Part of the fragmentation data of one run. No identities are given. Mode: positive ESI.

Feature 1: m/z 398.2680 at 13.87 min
# m/e	relative abundance
73.0294	55
88.1135	964
105.0282	66
269.0344	1000
269.1011	158
337.9082	354
337.9759	767
338.9689	591

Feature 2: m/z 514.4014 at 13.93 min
# m/e	relative abundance
88.1128	1000
413.2653	271

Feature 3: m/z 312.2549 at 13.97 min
# m/e	relative abundance
73.0313	156
89.0588	138
183.1026	951
198.9236	154
221.1272	136
234.9411	252
239.1505	395
267.1388	179
295.1922	721
312.2542	1000

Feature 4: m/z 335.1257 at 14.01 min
# m/e	relative abundance
62.9836	93
133.9812	68
149.0238	308
205.9193	228
214.9851	69
256.9643	188
274.9361	78
290.9528	100
291.0082	80
335.1254	1000

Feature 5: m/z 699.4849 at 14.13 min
# m/e	relative abundance
579.5322	167
601.5168	181
639.2488	18
699.4927	1000

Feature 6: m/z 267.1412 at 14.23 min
# m/e	relative abundance
98.9858	1000
104.9941	549
123.9416	522
206.9401	193
207.0467	386

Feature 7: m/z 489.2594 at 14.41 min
# m/e	relative abundance
428.9560	104
472.3400	928
489.2592	1000

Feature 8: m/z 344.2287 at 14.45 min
# m/e	relative abundance
98.9855	456
133.0834	36
174.9934	328
215.0247	48
251.0009	331
258.9885	20
327.0088	947
327.0784	1000
327.2035	182
344.2265	126

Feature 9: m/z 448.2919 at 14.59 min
# m/e	relative abundance
88.1146	320
102.1266	80
327.9598	333
366.1046	50
370.9369	455
378.9244	485
387.9433	207
387.9752	155
448.2949	1000

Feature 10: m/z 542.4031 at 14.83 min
# m/e	relative abundance
88.1141	150
225.0026	63
235.0238	52
253.0359	54
507.3175	28
507.3410	379
542.4075	1000

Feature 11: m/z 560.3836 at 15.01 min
# m/e	relative abundance
231.9722	11
231.9861	22
277.2286	47
448.1161	45
500.1317	64
560.3776	1000

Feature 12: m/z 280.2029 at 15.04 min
# m/e	relative abundance
98.9755	1000
99.9806	304
149.0228	288
158.9979	442
159.0331	567
159.9999	306
160.0367	526
202.0481	326
220.0947	318
280.2039	488

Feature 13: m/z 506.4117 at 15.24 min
# m/e	relative abundance
88.1142	380
102.1287	120
116.1442	1000

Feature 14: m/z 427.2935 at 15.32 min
# m/e	relative abundance
88.1141	86
104.9924	135
236.9700	117
262.9825	659
306.9340	160
315.1793	126
323.0248	173
344.9864	1000
366.9502	282
367.0294	136

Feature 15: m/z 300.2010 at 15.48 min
# m/e	relative abundance
88.1092	85
89.0570	45
130.9368	115
133.0860	171
177.1118	153
180.9738	245
187.0045	79
195.1230	120
283.1757	1000
300.2001	457

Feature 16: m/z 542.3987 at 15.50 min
# m/e	relative abundance
88.1125	138
222.9895	62
225.0073	102
235.0215	121
381.3020	59
482.0245	50
482.0928	50
507.3350	526
525.3915	216
542.3992	1000

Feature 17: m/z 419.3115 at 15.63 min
# m/e	relative abundance
88.1127	395
149.0243	406
232.9682	186
298.9019	223
298.9480	516
298.9778	211
314.9661	566
340.9457	501
358.9486	463
419.3138	1000

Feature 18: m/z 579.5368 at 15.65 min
# m/e	relative abundance
88.1124	7
319.2101	21
413.2765	59
450.1141	8
459.1649	17
475.2188	25
491.3123	26
494.8350	26
521.3374	9
579.5351	1000

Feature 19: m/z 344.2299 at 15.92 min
# m/e	relative abundance
98.9852	416
152.0633	52
174.9934	319
215.0269	64
251.0018	365
251.0443	48
327.0103	925
327.0773	1000
327.2011	162
344.2302	182

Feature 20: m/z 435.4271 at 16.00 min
# m/e	relative abundance
88.1140	688
102.1247	320
296.9076	430
310.1551	381
352.1979	1000
353.2547	313
355.2817	565
375.1548	387
375.2125	387
399.3228	266

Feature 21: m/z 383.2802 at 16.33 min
# m/e	relative abundance
88.1147	82
236.9356	45
257.0013	59
271.1591	72
301.1487	25
322.9210	79
322.9934	1000
323.2305	79
339.0040	458

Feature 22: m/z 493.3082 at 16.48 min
# m/e	relative abundance
102.1284	975
103.1316	244
432.9938	25
476.2960	57
493.3149	1000

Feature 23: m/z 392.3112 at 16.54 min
# m/e	relative abundance
71.0871	30
149.0233	1000
150.0266	507
167.0339	126
168.0372	65
262.1527	32
271.9403	77
279.1576	43
280.1631	79
296.9149	32

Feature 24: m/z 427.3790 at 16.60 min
# m/e	relative abundance
88.1129	600
185.1185	719
262.9737	361
297.2415	96
315.1828	296
323.0266	1000
344.9837	723

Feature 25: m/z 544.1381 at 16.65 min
# m/e	relative abundance
167.9927	137
224.0293	105
227.0861	124
413.2706	48
421.8746	72
458.8805	50
465.8044	76
483.8963	181
483.9317	78
544.1382	1000

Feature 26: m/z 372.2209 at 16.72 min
# m/e	relative abundance
88.1136	74
102.1270	101
223.9837	248
267.9711	95
311.9725	110
312.0341	132
327.2040	300
355.1076	531
355.1972	586
372.2217	1000

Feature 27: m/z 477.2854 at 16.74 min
# m/e	relative abundance
296.8973	53
347.9863	61
356.9310	66
389.0939	40
398.9532	41
416.9196	83
416.9369	42
416.9837	125
442.3159	43
477.2833	1000

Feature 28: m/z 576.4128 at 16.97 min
# m/e	relative abundance
102.1297	44
277.2082	32
415.2807	59
447.2699	51
456.1551	52
491.2534	64
516.1704	110
516.2089	22
559.3829	326
576.4110	1000

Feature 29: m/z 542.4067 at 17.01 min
# m/e	relative abundance
88.1138	137
206.9972	22
225.0080	117
235.0364	40
253.0410	50
477.2808	11
482.2070	57
507.3346	340
525.3556	12
542.4005	1000

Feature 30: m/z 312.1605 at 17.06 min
# m/e	relative abundance
73.0295	65
183.1010	664
216.9280	111
234.9364	77
239.1476	331
267.1455	164
295.1446	43
295.1857	76
295.2008	86
312.1647	1000

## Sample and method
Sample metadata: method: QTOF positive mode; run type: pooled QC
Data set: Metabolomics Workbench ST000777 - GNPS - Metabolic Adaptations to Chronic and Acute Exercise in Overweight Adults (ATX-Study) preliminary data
